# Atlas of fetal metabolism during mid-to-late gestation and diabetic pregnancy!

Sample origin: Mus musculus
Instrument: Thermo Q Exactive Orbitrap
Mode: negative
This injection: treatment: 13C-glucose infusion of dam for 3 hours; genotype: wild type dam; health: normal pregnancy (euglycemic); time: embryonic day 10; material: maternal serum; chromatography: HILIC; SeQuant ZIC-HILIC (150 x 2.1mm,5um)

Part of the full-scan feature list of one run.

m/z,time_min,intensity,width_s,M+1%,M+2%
182.8963,0.33,1.4e5,30,-,-
184.8922,0.33,4.3e4,30,-,-
185.0285,0.44,2.5e4,17,-,-
166.1112,0.44,1.3e4,17,-,-
182.9933,0.49,7.1e4,34,-,-
183.0015,0.61,1.3e4,55,-,-
182.9865,0.66,1.1e5,41,-,-
182.9785,0.72,5.8e4,31,-,-
182.9446,0.72,4.6e4,34,-,-
169.0859,0.72,1.5e4,44,-,-
183.0300,0.95,1.1e5,64,-,-
182.8991,0.95,8.6e4,17,-,-
167.0521,1.00,2.0e4,17,-,-
166.0600,1.00,2.0e4,14,-,-
184.9849,1.07,4.0e4,34,-,-
94.9914,1.07,1.5e4,61,-,-
184.9940,1.07,1.5e4,61,-,-
232.9234,1.17,1.9e4,68,-,-
411.0881,1.17,1.6e4,24,-,-
182.9559,1.24,1.4e5,23,-,-
166.0772,1.24,2.9e4,55,-,-
343.0621,1.24,2.0e4,62,-,-
182.9809,1.29,5.2e4,13,-,-
182.9266,1.29,4.0e4,10,-,-
184.9787,1.29,1.6e4,34,-,-
77.4777,1.44,3.2e5,19,-,-
309.0146,1.44,3.0e5,15,-,-
339.3251,1.44,2.9e5,28,-,-
255.2061,1.49,4.3e5,25,-,-
395.3878,1.49,3.6e5,17,-,-
325.3104,1.49,2.5e5,17,-,-
335.1512,1.49,2.5e5,31,-,-
121.5718,1.49,2.4e5,19,-,-
428.2061,1.49,2.1e5,25,-,-
353.3411,1.49,1.9e5,19,-,-
250.1933,1.49,1.8e5,17,-,-
547.4197,1.54,4.5e5,28,-,-
485.1789,1.54,4.2e5,17,-,-
256.2780,1.54,4.2e5,19,-,-
283.1389,1.58,4.7e5,19,-,-
